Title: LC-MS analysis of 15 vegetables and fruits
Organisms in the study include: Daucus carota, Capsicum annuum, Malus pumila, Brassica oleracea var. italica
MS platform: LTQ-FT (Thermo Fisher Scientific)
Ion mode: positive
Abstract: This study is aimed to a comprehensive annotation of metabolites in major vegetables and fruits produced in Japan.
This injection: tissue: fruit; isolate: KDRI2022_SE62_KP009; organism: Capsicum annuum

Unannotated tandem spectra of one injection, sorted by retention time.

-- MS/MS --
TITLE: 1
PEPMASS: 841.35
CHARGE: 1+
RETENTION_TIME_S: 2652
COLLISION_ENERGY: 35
          Peak m/z Relative intensity
            679.21                100
            684.24                 83
            809.26                 74
            647.22                 46
            643.23                 35
            652.25                 23
            626.27                 16
            810.36                 16
            805.13                 16
            522.21                 14
            680.28                 11
            685.24                 11
            648.28                 10
            791.24                  9
            653.26                  7
            661.13                  6
            670.15                  6
            629.29                  6
            823.30                  6
            464.22                  5
            644.30                  5
            603.27                  5
            627.38                  4
            611.31                  4
            490.13                  3
            508.06                  3
            824.18                  2
            773.24                  2

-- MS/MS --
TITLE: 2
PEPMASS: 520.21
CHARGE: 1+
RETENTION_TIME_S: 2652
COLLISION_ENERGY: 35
          Peak m/z Relative intensity
            390.13                100
            502.22                 10
            242.04                  3

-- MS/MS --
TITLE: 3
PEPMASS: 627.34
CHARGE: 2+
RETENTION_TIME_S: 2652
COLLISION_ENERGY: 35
          Peak m/z Relative intensity
            511.24                100
            609.22                 51
            733.98                 42
            465.03                 28
            657.18                 28
            523.24                 17
            799.52                 17
            600.15                 15
            546.06                 14
            606.80                 14
            811.05                 12
            803.43                 11
            581.28                 10
            961.74                 10
            587.80                 10
            663.19                 10
            589.56                  8
            781.51                  8
            481.05                  8
            470.17                  8
            583.32                  8
            791.78                  8
            561.15                  8
            741.34                  7
            611.27                  7
            739.03                  7
            684.49                  7
            927.45                  7

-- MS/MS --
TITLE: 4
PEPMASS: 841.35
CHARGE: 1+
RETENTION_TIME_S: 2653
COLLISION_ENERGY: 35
          Peak m/z Relative intensity
            810.31                100
            680.25                 98
            685.23                 96
            681.20                 68
            811.33                 68
            686.34                 52
            648.22                 51
            644.23                 42
            679.36                 42
            653.28                 37
            645.27                 33
            649.22                 29
            684.24                 25
            627.34                 20
            523.29                 18
            647.19                 18
            643.11                 13
            809.59                 12
            654.21                 11
            807.26                 11
            604.13                 11
            628.40                 11
            652.22                 11
            806.21                 10
            792.28                 10
            662.16                 10
            671.08                  9
            522.37                  9

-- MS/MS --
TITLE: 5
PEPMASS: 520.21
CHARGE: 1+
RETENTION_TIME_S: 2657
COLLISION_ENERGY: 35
          Peak m/z Relative intensity
            390.13                100
            502.28                 10
            242.13                  3

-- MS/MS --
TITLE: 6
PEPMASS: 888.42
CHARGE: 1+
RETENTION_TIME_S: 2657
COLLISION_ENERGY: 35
          Peak m/z Relative intensity
            392.23                100
            870.31                 29
            348.22                 28
            844.48                 27
            726.28                 22
            708.46                  6
            826.24                  4
            852.18                  3
            330.21                  3
            390.22                  2
            554.22                  2
            802.44                  1
            496.21                  1
            847.74                  1
            690.49                  1
            659.11                  1
            374.23                  1
            808.56                  1

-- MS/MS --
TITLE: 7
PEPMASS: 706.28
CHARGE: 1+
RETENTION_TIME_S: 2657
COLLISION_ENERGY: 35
          Peak m/z Relative intensity
            576.19                100
            447.27                 66
            558.28                 10
            688.23                 10
            299.18                  7
            577.24                  5
            257.06                  4
            353.20                  3
            559.29                  3
            631.35                  2
            428.10                  2
            616.04                  2

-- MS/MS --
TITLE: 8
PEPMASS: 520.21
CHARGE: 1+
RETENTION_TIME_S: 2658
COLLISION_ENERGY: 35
          Peak m/z Relative intensity
            391.26                100
            390.33                 49
            503.28                 14
            502.65                  3
            400.31                  2
            243.01                  2
            485.09                  1
            338.30                  1
            149.08                  1
            359.28                  1
            337.23                  1
            445.07                  1

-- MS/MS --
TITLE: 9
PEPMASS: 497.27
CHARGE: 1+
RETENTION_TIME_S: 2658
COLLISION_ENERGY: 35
          Peak m/z Relative intensity
            407.30                100
            479.32                 36
            358.28                 20
            416.43                 16
            342.00                 16
            336.70                 14
            406.64                 14
            424.14                 13
            253.34                 13
            301.10                 12
            366.01                 11
            299.02                 11
            346.59                 10
            335.17                 10
            438.31                  9
            480.37                  8
            488.45                  8
            460.95                  8
            334.36                  8
            465.38                  8
            274.18                  7
            469.03                  7
            215.81                  7
            364.15                  6
            350.31                  6
            347.38                  6
            288.29                  6
            464.20                  5

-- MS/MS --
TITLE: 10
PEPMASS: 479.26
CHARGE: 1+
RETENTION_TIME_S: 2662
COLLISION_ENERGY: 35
          Peak m/z Relative intensity
            461.24                100
            317.13                 58
            299.22                 28
            253.22                 23
            281.14                 20
            271.10                 17
            374.98                 13
            197.00                 11
            407.36                 11
            263.32                 10
            379.03                  9
            433.34                  9
            470.46                  9
            425.37                  8
            203.28                  7
            151.12                  7
            443.13                  7
            303.22                  6
            431.31                  6
            242.89                  6
            315.27                  6
            269.12                  5
            420.32                  5
            187.17                  5
            225.22                  5
            249.42                  5
            207.99                  5
            452.08                  5

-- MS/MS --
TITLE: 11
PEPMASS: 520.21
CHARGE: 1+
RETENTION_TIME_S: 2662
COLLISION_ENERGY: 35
          Peak m/z Relative intensity
            390.12                100
            502.26                 11
            405.06                  4
            242.16                  4
            358.18                  1

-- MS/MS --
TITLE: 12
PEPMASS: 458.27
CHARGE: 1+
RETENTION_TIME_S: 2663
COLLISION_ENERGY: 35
          Peak m/z Relative intensity
            306.18                100
            288.13                 56
            304.13                 13
            440.28                 12
            143.98                  9
            246.09                  3
            428.29                  1
            270.19                  1

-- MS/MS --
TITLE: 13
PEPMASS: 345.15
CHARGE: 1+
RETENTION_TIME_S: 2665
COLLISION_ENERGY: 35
          Peak m/z Relative intensity
            182.97                100
            327.23                 33
            164.96                 27
            336.20                 12
            326.47                 10
            146.94                  7
            118.99                  6
            280.26                  6
            200.75                  5
            309.15                  5
            136.97                  4
            207.19                  4
            126.80                  4
            208.01                  3
            299.04                  3
            121.12                  3
            325.18                  2
            307.22                  2
            328.35                  2
            135.06                  2
            197.06                  2
            270.86                  2
            222.96                  2
            281.56                  2
            301.18                  2
            225.02                  2
            178.95                  2
            225.84                  2

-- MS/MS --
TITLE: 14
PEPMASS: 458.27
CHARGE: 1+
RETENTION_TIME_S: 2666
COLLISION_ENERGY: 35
          Peak m/z Relative intensity
            306.11                100
            288.13                 40
            304.24                 11
            440.36                  7
            144.04                  5
            246.01                  3
            439.52                  1

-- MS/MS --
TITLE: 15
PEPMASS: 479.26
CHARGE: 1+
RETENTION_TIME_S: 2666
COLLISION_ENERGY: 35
          Peak m/z Relative intensity
            461.24                100
            317.22                 45
            299.19                 43
            443.15                 25
            469.20                 18
            395.34                 13
            253.04                 12
            271.23                 12
            227.26                 11
            201.07                 10
            281.14                 10
            447.08                 10
            282.43                  9
            295.63                  9
            332.37                  8
            331.31                  7
            347.37                  7
            418.21                  7
            425.32                  7
            189.07                  6
            315.26                  6
            288.96                  6
            456.28                  6
            358.01                  5
            250.07                  5
            293.08                  5
            197.12                  5
            325.25                  5

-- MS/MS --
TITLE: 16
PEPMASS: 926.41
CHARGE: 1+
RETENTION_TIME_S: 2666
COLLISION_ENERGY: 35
          Peak m/z Relative intensity
            422.20                100
            894.30                 66
            907.90                 48
            732.43                 45
            890.07                 41
            876.09                 31
            764.22                 29
            845.88                 24
            765.50                 20
            908.52                 18
            888.50                 15
            780.16                 12
            584.26                 11
            891.66                 11
            635.75                 11
            699.26                 10
            789.21                 10
            871.26                  9
            698.19                  9
            301.08                  9
            851.66                  8
            524.60                  8
            860.81                  8
            807.34                  8
            347.19                  8
            879.97                  7
            710.51                  7
            652.47                  7

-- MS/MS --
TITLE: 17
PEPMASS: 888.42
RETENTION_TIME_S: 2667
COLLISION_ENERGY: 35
          Peak m/z Relative intensity
            392.17                100
            870.34                 30
            348.23                 29
            844.54                 22
            726.31                  8
            826.45                  7
            834.42                  5
            843.60                  5
            852.39                  3
            818.20                  3
            802.18                  3
            784.52                  3
            374.23                  3
            805.97                  3
            390.17                  3
            835.08                  3
            797.18                  3
            849.22                  3
            837.48                  2
            773.79                  2
            841.86                  2
            797.87                  2
            782.66                  2
            594.55                  2
            739.22                  2
            643.31                  2
            815.17                  2
            306.10                  2

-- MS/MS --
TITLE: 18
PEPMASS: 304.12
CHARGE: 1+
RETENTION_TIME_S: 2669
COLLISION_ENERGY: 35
          Peak m/z Relative intensity
            286.04                100
            182.14                  6
            183.07                  3
            268.02                  2
            287.00                  2

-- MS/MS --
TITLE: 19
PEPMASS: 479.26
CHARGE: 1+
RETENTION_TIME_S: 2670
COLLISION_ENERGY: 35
          Peak m/z Relative intensity
            461.20                100
            299.15                 42
            443.27                 35
            317.28                 27
            470.31                 25
            253.21                 18
            281.02                 17
            201.21                 13
            425.42                 11
            225.23                  8
            426.54                  8
            271.17                  7
            250.22                  6
            462.30                  6
            282.26                  6
            187.01                  6
            389.27                  5
            415.32                  5
            454.33                  5
            468.32                  5
            406.32                  4
            419.34                  4
            447.48                  4
            214.83                  4
            239.17                  4
            184.90                  4
            434.09                  4
            348.26                  4

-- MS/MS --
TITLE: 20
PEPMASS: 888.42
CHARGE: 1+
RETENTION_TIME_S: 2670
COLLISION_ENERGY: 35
          Peak m/z Relative intensity
            392.22                100
            870.46                 34
            348.27                 32
            844.49                 16
            843.86                  7
            869.78                  6
            826.52                  5
            390.20                  4
            374.18                  4
            852.37                  4
            827.74                  3
            834.64                  3
            766.34                  2
            330.16                  2
            797.12                  2
            807.96                  2
            596.14                  1
            305.84                  1
            725.72                  1
            871.74                  1
            727.15                  1
            706.41                  1
            742.23                  1
            346.19                  1

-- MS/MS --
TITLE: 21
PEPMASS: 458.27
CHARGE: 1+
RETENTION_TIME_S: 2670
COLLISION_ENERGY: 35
          Peak m/z Relative intensity
            306.17                100
            288.11                 48
            304.16                 12
            440.18                 10
            144.04                  9
            246.07                  4
            428.44                  2
            441.13                  1
            135.19                  1

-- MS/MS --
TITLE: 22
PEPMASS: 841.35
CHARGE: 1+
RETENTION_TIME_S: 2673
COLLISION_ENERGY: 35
          Peak m/z Relative intensity
            809.31                100
            647.23                 37
            679.22                 29
            684.15                 28
            652.20                 22
            626.32                 15
            791.23                 11
            670.12                  6
            823.27                  5
            522.33                  4
            603.21                  4
            643.12                  4
            805.31                  4
            629.36                  4
            464.30                  3
            401.22                  3
            490.23                  3
            773.34                  3
            611.30                  2
            508.02                  1
            765.45                  1

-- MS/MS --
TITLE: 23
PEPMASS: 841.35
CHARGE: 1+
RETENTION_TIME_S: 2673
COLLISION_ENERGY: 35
          Peak m/z Relative intensity
            809.26                100
            647.25                 45
            679.17                 37
            684.21                 34
            810.26                 30
            652.22                 23
            626.23                 13
            791.23                 12
            648.28                 11
            680.24                  9
            653.24                  8
            685.32                  8
            670.16                  7
            629.27                  6
            522.18                  5
            643.23                  5
            603.19                  5
            823.31                  4
            627.35                  4
            464.27                  4
            792.33                  3
            490.23                  3
            805.23                  3
            611.32                  2
            401.23                  2
            773.29                  2
            630.23                  2
            661.26                  2

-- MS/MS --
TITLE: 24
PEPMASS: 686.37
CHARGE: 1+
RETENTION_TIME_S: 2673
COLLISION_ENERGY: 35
          Peak m/z Relative intensity
            642.39                100
            600.41                 38
            422.32                  7
            361.32                  3
            343.33                  2
            420.34                  1
            299.19                  1
            609.41                  1
            636.19                  1

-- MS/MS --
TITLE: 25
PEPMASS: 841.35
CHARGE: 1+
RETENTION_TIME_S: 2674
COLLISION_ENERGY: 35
          Peak m/z Relative intensity
            811.27                100
            810.25                 44
            649.30                 35
            648.30                 31
            686.21                 26
            681.22                 24
            685.20                 22
            680.25                 20
            654.34                 17
            653.22                 16
            647.43                 14
            628.31                 12
            627.32                 12
            793.30                  9
            684.36                  9
            679.49                  7
            626.38                  6
            792.32                  5
            631.25                  5
            630.27                  5
            809.50                  5
            672.22                  4
            671.10                  4
            807.25                  4
            652.25                  4
            465.24                  3
            524.25                  3
            825.27                  3

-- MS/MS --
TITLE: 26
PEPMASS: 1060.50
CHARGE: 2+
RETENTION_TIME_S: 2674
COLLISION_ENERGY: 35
          Peak m/z Relative intensity
           1556.66                100
           1001.24                 88
           1557.61                 67
            916.74                 43
            936.50                 37
            800.71                 28
            992.09                 28
           1029.74                 27
           1643.79                 27
           1644.65                 24
           1625.57                 21
            564.33                 21
            944.54                 20
            778.92                 19
            986.88                 19
           1184.44                 19
            987.63                 18
           1503.74                 18
            914.49                 17
           1340.69                 16
            857.72                 16
            937.59                 15
           1002.03                 15
           1442.68                 14
           1626.66                 14
           1558.82                 13
           1513.73                 12
           1185.47                 12

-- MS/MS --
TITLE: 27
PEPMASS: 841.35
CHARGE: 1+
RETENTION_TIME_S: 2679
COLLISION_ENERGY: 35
          Peak m/z Relative intensity
            809.21                100
            647.22                 39
            684.15                 30
            679.20                 28
            652.32                 22
            626.24                 14
            791.34                 10
            670.18                  7
            522.29                  4
            464.32                  4
            603.30                  4
            643.27                  4
            629.37                  3
            490.28                  3
            823.22                  2
            805.36                  2
            401.15                  2
            508.12                  2
            765.36                  2
            773.25                  1
            611.31                  1
            628.74                  1

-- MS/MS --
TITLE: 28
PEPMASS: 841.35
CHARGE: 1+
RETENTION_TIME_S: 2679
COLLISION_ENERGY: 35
          Peak m/z Relative intensity
            809.26                100
            647.25                 44
            679.19                 36
            684.18                 34
            810.26                 27
            652.25                 24
            626.29                 19
            648.33                 11
            791.27                 10
            670.08                  9
            685.21                  8
            680.34                  7
            653.29                  6
            629.25                  6
            603.14                  5
            522.19                  5
            643.19                  5
            627.36                  5
            464.30                  3
            490.29                  3
            805.18                  3
            823.27                  3
            792.35                  3
            611.27                  3
            765.30                  2
            508.09                  2
            401.15                  2
            773.21                  2

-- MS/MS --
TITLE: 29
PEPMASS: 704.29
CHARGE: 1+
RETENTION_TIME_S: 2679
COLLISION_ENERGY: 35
          Peak m/z Relative intensity
            438.14                100
            420.30                 31
            299.18                 29
            686.01                 22
            671.50                  4
            225.18                  4
            668.28                  3
            394.21                  3
            684.84                  3
            281.43                  2
            351.15                  2
            253.13                  2
            574.22                  2
            663.91                  2
            408.22                  2
            656.14                  2
            364.34                  2
            346.23                  2
            541.10                  2
            218.12                  2
            255.18                  2
            326.16                  2
            662.65                  1
            595.00                  1
            552.11                  1
            542.18                  1
            582.44                  1
            271.14                  1

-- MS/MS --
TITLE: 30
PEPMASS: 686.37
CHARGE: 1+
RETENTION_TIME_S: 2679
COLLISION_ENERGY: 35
          Peak m/z Relative intensity
            642.36                100
            600.43                 39
            422.40                  6
            654.30                  6
            653.20                  6
            361.28                  5
            343.32                  3
            420.35                  2
            225.17                  1
            253.31                  1
            299.29                  1
            523.29                  1
